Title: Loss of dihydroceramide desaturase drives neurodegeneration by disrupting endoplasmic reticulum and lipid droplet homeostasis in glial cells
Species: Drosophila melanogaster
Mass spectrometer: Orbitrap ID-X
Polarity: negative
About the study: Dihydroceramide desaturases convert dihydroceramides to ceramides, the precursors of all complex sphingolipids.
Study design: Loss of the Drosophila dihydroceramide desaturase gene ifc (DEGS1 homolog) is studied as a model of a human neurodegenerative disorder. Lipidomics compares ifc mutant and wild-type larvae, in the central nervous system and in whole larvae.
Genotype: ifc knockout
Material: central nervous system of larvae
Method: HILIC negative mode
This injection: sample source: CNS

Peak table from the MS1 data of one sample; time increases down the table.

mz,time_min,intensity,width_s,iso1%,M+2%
608.839,6.65,3.3e3,23,-,-
294.928,6.65,2.9e3,13,-,-
390.901,6.69,2.4e4,15,-,-
196.892,6.69,1.2e4,38,-,-
133.012,6.69,1.1e4,6,-,-
194.942,6.69,1.0e4,17,-,-
197.895,6.69,7.5e3,30,-,-
308.058,6.69,4.9e3,25,-,-
586.857,6.69,4.7e3,13,-,-
80.963,6.69,4.2e3,13,-,-
644.911,6.69,4.0e3,23,-,-
198.918,6.69,3.4e3,11,-,-
97.973,6.69,2.2e3,13,-,-
158.036,6.69,2.1e3,26,-,-
512.825,6.72,1.5e4,17,-,-
174.957,6.72,6.4e3,9,-,-
118.951,6.72,6.3e3,32,-,-
166.975,6.72,5.6e3,8,-,-
174.947,6.72,5.6e3,21,-,-
107.025,6.72,4.3e3,7,-,-
109.041,6.72,3.4e3,15,-,-
85.029,6.72,2.6e3,13,-,-
137.035,6.72,2.0e3,9,-,-
129.056,6.72,2.0e3,15,-,-
103.015,6.72,2.0e3,17,-,-
91.030,6.75,2.3e4,15,-,-
334.881,6.75,8.1e3,19,-,-
230.991,6.75,6.6e3,13,-,-
412.884,6.75,5.9e3,17,-,-
510.862,6.75,4.3e3,25,-,-
135.018,6.75,3.8e3,8,-,-
114.056,6.75,3.6e3,11,-,-
102.020,6.75,3.5e3,19,-,-
742.888,6.75,2.4e3,11,-,-
180.952,6.75,2.2e3,19,-,-
142.041,6.75,2.0e3,15,-,-
67.342,6.75,2.0e3,8,-,-
96.959,6.78,2.7e4,13,-,-
334.880,6.78,9.1e3,42,-,-
347.040,6.78,7.4e3,9,-,-
112.051,6.78,4.0e3,17,-,-
101.024,6.78,3.9e3,17,-,-
445.019,6.78,2.3e3,9,-,-
159.965,6.78,2.0e3,17,-,-
134.017,6.81,1.8e4,11,-,-
80.965,6.81,7.3e3,8,-,-
116.025,6.81,5.2e3,13,-,-
134.016,6.81,2.7e3,11,-,-
125.035,6.81,2.4e3,13,-,-
341.109,6.84,1.1e4,10,17,-
152.986,6.84,4.4e3,11,-,-
115.002,6.84,3.7e3,11,-,-
117.019,6.84,3.4e3,25,-,-
85.029,6.84,2.9e3,10,-,-
537.066,6.84,2.7e3,11,-,-
115.040,6.84,2.0e3,13,-,-
112.985,6.88,2.6e4,27,-,-
166.975,6.88,1.7e4,13,-,-
148.040,6.88,6.1e3,17,-,-
255.229,6.88,5.4e3,21,-,-
264.943,6.88,4.5e3,13,-,-
264.952,6.88,3.8e3,15,-,-
94.013,6.88,3.6e3,15,-,-
108.020,6.88,2.7e3,19,-,-
283.258,6.88,2.3e3,25,-,-
402.995,6.88,2.1e3,10,-,-
100.040,6.88,2.0e3,30,-,-
105.046,6.88,2.0e3,15,-,-
99.020,6.91,2.5e4,11,-,-
333.060,6.91,6.8e3,11,-,-
412.883,6.91,5.4e3,32,-,-
179.056,6.91,4.2e3,10,-,-
99.926,6.91,3.3e3,10,-,-
129.019,6.91,3.0e3,15,-,-
93.019,6.91,3.0e3,25,-,-
120.996,6.91,2.6e3,19,-,-
147.030,6.94,3.6e3,10,-,-
106.041,6.94,3.0e3,8,-,-
142.041,6.94,2.3e3,13,-,-
112.004,6.94,2.2e3,19,-,-
103.015,6.94,2.0e3,10,-,-
140.012,6.97,2.6e4,10,-,-
111.020,6.97,5.1e3,19,-,-
194.906,6.97,4.8e3,13,-,-
88.004,6.97,4.4e3,19,-,-
117.019,6.97,3.7e3,19,-,-
130.931,6.97,3.4e3,11,-,-
111.056,6.97,2.5e3,17,-,-
162.982,6.97,2.5e3,25,-,-
534.806,6.97,2.0e3,17,-,-
236.903,7.00,8.8e3,38,-,-
314.906,7.00,4.2e3,61,-,-
109.041,7.00,3.7e3,15,-,-
125.900,7.00,3.4e3,15,-,-
116.934,7.00,3.3e3,32,-,-
237.989,7.00,2.7e3,17,-,-
139.051,7.00,2.2e3,15,-,-
107.934,7.00,2.2e3,32,-,-
194.927,7.03,5.3e3,17,-,-
96.009,7.03,4.3e3,21,-,-
142.051,7.03,3.4e3,17,-,-
125.035,7.03,3.0e3,15,-,-
130.051,7.03,2.9e3,10,-,-
86.025,7.03,2.6e3,23,-,-
112.040,7.03,2.6e3,13,-,-
129.056,7.03,2.3e3,10,-,-
116.928,7.07,2.4e4,17,-,-
98.956,7.07,6.0e3,42,-,-
130.041,7.07,4.7e3,38,-,-
160.025,7.07,4.6e3,10,-,-
503.164,7.07,4.0e3,11,-,-
106.041,7.07,3.9e3,15,-,-
133.041,7.07,3.6e3,49,-,-
140.010,7.07,3.5e3,15,-,-
118.041,7.07,3.0e3,38,-,-
75.009,7.07,2.9e3,21,-,-
115.051,7.07,2.8e3,36,-,-
108.020,7.07,2.8e3,19,-,-
115.040,7.07,2.6e3,11,-,-
254.904,7.07,2.4e3,23,-,-
117.928,7.07,2.3e3,13,-,-
85.004,7.07,2.3e3,17,-,-
127.051,7.07,2.1e3,29,-,-
91.030,7.10,2.7e4,31,6,10
128.035,7.10,2.6e4,25,-,-
254.914,7.10,1.1e4,32,-,-
139.007,7.10,9.4e3,31,-,-
184.986,7.10,6.0e3,23,-,-
135.045,7.10,4.8e3,19,-,-
85.029,7.10,3.2e3,21,-,-
124.040,7.10,2.2e3,25,-,-
154.947,7.10,2.1e3,17,-,-
136.040,7.10,2.1e3,10,-,-
356.999,7.13,1.0e4,11,-,-
524.001,7.13,8.2e3,11,-,-
114.936,7.13,7.9e3,19,-,-
118.051,7.13,5.1e3,36,-,-
147.030,7.13,4.0e3,11,-,-
621.978,7.13,3.5e3,10,-,-
346.055,7.13,3.4e3,11,-,-
356.990,7.13,3.4e3,10,-,-
191.019,7.13,3.1e3,15,-,-
180.952,7.13,2.9e3,31,-,-
454.977,7.13,2.6e3,10,-,-
306.077,7.13,2.3e3,78,-,-
96.977,7.16,4.5e3,23,-,-
130.051,7.16,4.5e3,8,-,-
170.997,7.16,4.1e3,36,-,-
118.951,7.16,3.2e3,23,-,-
120.056,7.16,3.1e3,25,-,-
107.934,7.16,3.1e3,13,-,-
142.041,7.16,2.6e3,10,-,-
255.227,7.16,2.5e3,103,-,-
100.040,7.16,2.5e3,19,-,-
129.030,7.16,2.5e3,34,-,-
127.051,7.16,2.4e3,11,-,-
94.030,7.16,2.4e3,15,-,-
154.942,7.16,2.1e3,23,-,-
116.927,7.19,5.9e3,15,-,-
184.986,7.19,5.2e3,15,-,-
137.035,7.19,3.5e3,21,-,-
274.873,7.19,3.1e3,34,-,-
174.937,7.19,2.9e3,17,-,-
141.030,7.19,2.7e3,17,-,-
90.971,7.19,2.7e3,19,-,-
144.020,7.19,2.6e3,57,-,-
111.056,7.19,2.3e3,13,-,-
160.015,7.19,2.2e3,23,-,-
122.907,7.23,3.6e3,17,-,-
186.965,7.23,3.1e3,27,-,-
97.041,7.26,2.4e4,13,-,-
157.052,7.26,1.0e4,44,-,-
174.947,7.26,7.1e3,42,-,-
121.029,7.26,6.8e3,178,-,-
216.929,7.26,6.8e3,65,-,-
111.020,7.26,5.3e3,10,-,-
135.045,7.26,5.1e3,11,-,-
144.975,7.26,4.9e3,19,-,-
88.004,7.26,4.7e3,42,-,-
102.056,7.26,4.6e3,75,-,-
117.019,7.26,4.2e3,10,-,-
283.259,7.26,4.1e3,21,-,-
130.931,7.26,4.1e3,17,-,-
87.045,7.26,3.5e3,17,-,-
75.009,7.26,3.4e3,15,-,-
120.057,7.26,3.0e3,13,-,-
98.974,7.26,3.0e3,10,-,-
158.036,7.26,2.7e3,25,-,-
198.918,7.26,2.6e3,15,-,-
143.108,7.26,2.5e3,25,-,-
163.025,7.26,2.5e3,32,-,-
180.952,7.26,2.4e3,17,-,-
174.041,7.26,2.4e3,19,-,-
314.881,7.26,2.2e3,34,-,-
445.054,7.29,1.8e4,8,-,-
289.033,7.29,1.3e4,11,-,-
102.020,7.29,4.3e3,25,-,-
154.026,7.29,3.1e3,99,-,-
111.056,7.29,2.8e3,10,-,-
159.031,7.29,2.8e3,29,-,-
86.025,7.29,2.6e3,32,-,-
199.170,7.29,2.4e3,44,-,-
136.962,7.29,2.3e3,17,-,-
132.056,7.29,2.2e3,10,-,-
123.056,7.29,2.2e3,36,-,-
116.035,7.32,1.9e4,23,-,-
74.025,7.32,1.9e4,15,-,-
99.019,7.32,7.4e3,15,-,-
116.934,7.32,4.8e3,21,-,-
116.034,7.32,4.1e3,27,-,-
115.051,7.32,2.8e3,13,-,-
162.893,7.32,2.4e3,29,-,-
128.034,7.35,5.5e3,44,-,-
114.056,7.35,5.2e3,40,-,-
186.965,7.35,4.2e3,19,-,-
93.019,7.35,4.1e3,36,-,-
125.900,7.35,4.0e3,29,-,-
110.025,7.35,3.0e3,13,-,-
155.046,7.35,2.8e3,29,-,-
142.041,7.35,2.6e3,11,-,-
171.103,7.35,2.5e3,48,-,-
114.936,7.38,7.3e3,10,-,-
88.987,7.38,6.5e3,6,-,-
96.009,7.38,5.1e3,34,-,-
157.123,7.38,4.8e3,15,-,-
138.031,7.38,4.1e3,13,-,-
129.019,7.38,3.4e3,21,-,-
133.041,7.38,3.4e3,13,-,-
108.020,7.38,3.3e3,19,-,-
125.035,7.38,3.2e3,23,-,-
93.008,7.38,3.2e3,13,-,-
221.060,7.38,3.2e3,11,-,-
191.020,7.38,3.1e3,23,-,-
81.046,7.38,3.1e3,13,-,-
148.051,7.38,3.1e3,40,-,-
105.046,7.38,3.0e3,36,-,-
129.056,7.38,2.9e3,29,-,-
159.965,7.38,2.7e3,36,-,-
169.098,7.38,2.6e3,63,-,-
124.040,7.38,2.5e3,17,-,-
234.914,7.38,2.4e3,36,-,-
85.004,7.38,2.4e3,80,-,-
165.030,7.38,2.2e3,27,-,-
103.015,7.38,2.0e3,11,-,-
565.048,7.42,2.4e4,10,13,-
83.025,7.42,2.4e4,17,-,-
90.010,7.42,2.0e4,57,-,-
166.052,7.42,7.3e3,84,-,-
147.030,7.42,6.3e3,48,-,-
116.025,7.42,6.0e3,88,-,-
172.958,7.42,4.9e3,34,-,-
154.947,7.42,4.5e3,31,-,-
102.020,7.42,4.2e3,13,-,-
130.051,7.42,4.1e3,15,-,-
341.109,7.42,3.9e3,11,-,-
117.929,7.42,3.8e3,25,-,-
116.934,7.42,3.7e3,38,-,-
174.041,7.42,3.0e3,21,-,-
94.030,7.42,2.5e3,21,-,-
122.025,7.42,2.3e3,25,-,-
94.993,7.42,2.1e3,15,-,-
196.063,7.42,2.1e3,13,-,-
173.009,7.45,4.8e3,11,-,-
101.061,7.45,2.3e3,32,-,-
143.108,7.45,2.1e3,15,-,-
160.025,7.48,1.0e4,36,-,-
97.040,7.48,5.5e3,38,-,-
142.051,7.48,4.0e3,27,-,-
87.045,7.48,3.8e3,19,-,-
107.934,7.48,3.5e3,17,-,-
93.035,7.48,3.0e3,21,-,-
135.945,7.48,2.9e3,15,-,-
171.102,7.48,2.9e3,15,-,-
139.051,7.48,2.6e3,50,-,-
134.047,7.51,1.1e4,63,-,-
362.051,7.51,9.2e3,10,-,-
99.019,7.51,6.9e3,11,-,-
75.009,7.51,4.8e3,44,-,-
237.125,7.51,3.7e3,96,-,-
174.937,7.51,2.9e3,23,-,-
100.040,7.51,2.5e3,10,-,-
146.036,7.51,2.3e3,135,-,-
194.906,7.54,2.6e4,27,-,-
98.025,7.54,2.5e4,15,-,-
184.002,7.54,1.2e4,11,-,-
255.229,7.54,9.6e3,38,-,-
184.985,7.54,5.6e3,11,-,-
138.031,7.54,4.9e3,13,-,-
98.024,7.54,4.6e3,15,-,-
118.951,7.54,3.5e3,34,-,-
165.030,7.54,2.3e3,23,-,-
146.025,7.54,2.2e3,23,-,-
103.015,7.54,2.2e3,23,-,-
160.015,7.54,2.0e3,32,-,-
140.917,7.54,2.0e3,25,-,-
157.052,7.58,1.0e4,25,-,-
138.970,7.58,4.8e3,13,-,-
144.975,7.58,4.7e3,25,-,-
283.259,7.58,4.2e3,65,-,-
133.041,7.58,3.9e3,15,-,-
130.051,7.58,3.9e3,15,-,-
108.020,7.58,3.6e3,19,-,-
137.035,7.58,3.6e3,17,-,-
148.051,7.58,3.1e3,13,-,-
155.046,7.58,3.0e3,13,-,-
124.040,7.58,2.8e3,23,-,-
162.893,7.58,2.8e3,21,-,-
180.952,7.58,2.8e3,23,-,-
81.046,7.58,2.7e3,19,-,-
112.004,7.58,2.7e3,52,-,-
269.213,7.58,2.4e3,11,-,-
132.056,7.58,2.3e3,23,-,-
132.030,7.58,2.2e3,15,-,-
272.883,7.61,3.3e3,40,-,-
162.031,7.61,3.3e3,23,-,-
107.934,7.61,3.3e3,13,-,-
123.056,7.61,2.5e3,13,-,-
144.057,7.61,2.4e3,27,-,-
94.993,7.61,2.3e3,10,-,-
115.051,7.61,2.1e3,15,-,-
259.018,7.64,2.0e4,6,-,-
114.936,7.64,7.1e3,27,-,-
259.016,7.64,5.0e3,8,-,-
356.990,7.64,3.3e3,11,-,-
122.036,7.64,2.8e3,78,-,-
112.040,7.64,2.7e3,36,-,-
122.025,7.64,2.2e3,40,-,-
94.030,7.64,2.0e3,13,-,-
356.999,7.67,9.6e3,11,-,-
80.965,7.70,1.1e4,103,-,-
111.020,7.70,6.3e3,80,-,-
159.031,7.70,4.8e3,29,-,-
195.906,7.70,4.1e3,59,-,-
378.982,7.70,3.3e3,11,-,-
90.971,7.70,3.1e3,32,-,-
127.051,7.70,2.9e3,42,-,-
153.030,7.70,2.5e3,38,-,-
80.964,7.70,2.3e3,94,-,-
325.185,7.70,2.2e3,111,-,-
105.046,7.70,2.2e3,8,-,-
123.020,7.70,2.1e3,17,-,-
83.025,7.73,2.5e4,8,-,-
132.020,7.73,6.3e3,80,-,-
94.030,7.73,2.9e3,23,-,-
93.034,7.73,2.8e3,15,-,-
97.041,7.77,2.6e4,25,5,-
98.025,7.77,2.3e4,23,-,-
130.051,7.77,5.0e3,13,-,-
402.995,7.77,5.0e3,10,-,-
99.925,7.77,3.1e3,34,-,-
158.036,7.77,2.9e3,19,-,-
111.056,7.77,2.7e3,13,-,-
93.001,7.80,2.5e4,86,-,-
99.926,7.80,1.6e4,23,-,-
117.929,7.80,7.6e3,42,-,-
135.045,7.80,6.3e3,13,-,-
112.051,7.80,6.1e3,55,-,-
112.984,7.80,5.5e3,53,-,-
96.977,7.80,5.4e3,80,-,-
76.970,7.80,4.6e3,15,-,-
157.123,7.80,4.5e3,13,-,-
173.495,7.80,4.5e3,25,-,-
133.041,7.80,4.1e3,21,-,-
171.910,7.80,3.8e3,19,-,-
137.035,7.80,3.6e3,17,-,-
114.934,7.80,3.3e3,25,-,-
87.045,7.80,3.1e3,23,-,-
144.020,7.80,3.1e3,31,-,-
136.040,7.80,2.8e3,42,-,-
144.056,7.80,2.8e3,13,-,-
118.941,7.80,2.6e3,31,-,-
132.056,7.80,2.6e3,13,-,-
134.895,7.80,2.4e3,25,-,-
262.963,7.80,2.3e3,10,-,-
262.953,7.80,2.1e3,13,-,-
255.229,7.83,9.3e3,19,-,-
107.025,7.83,5.8e3,75,-,-
138.031,7.83,5.7e3,42,-,-
88.004,7.83,4.8e3,55,-,-
171.102,7.83,2.6e3,15,-,-
105.046,7.83,2.4e3,10,-,-
165.030,7.83,2.0e3,15,-,-
143.915,7.86,3.2e3,31,-,-
312.856,7.86,2.7e3,21,-,-
162.893,7.86,2.3e3,11,-,-
194.937,7.89,1.3e4,10,-,-
118.942,7.89,1.1e4,11,-,-
174.937,7.89,1.0e4,8,-,-
194.925,7.89,9.0e3,8,-,-
216.910,7.89,8.3e3,10,-,-
98.955,7.89,5.8e3,8,-,-
216.919,7.89,3.1e3,11,-,-
282.953,7.93,1.3e4,11,-,-
134.047,7.93,9.7e3,38,-,-
114.056,7.93,5.6e3,27,-,-
117.019,7.93,3.8e3,15,-,-
270.926,7.93,3.5e3,10,-,-
162.982,7.93,2.6e3,52,-,-
81.046,7.93,2.5e3,38,-,-
103.015,7.93,2.4e3,25,-,-
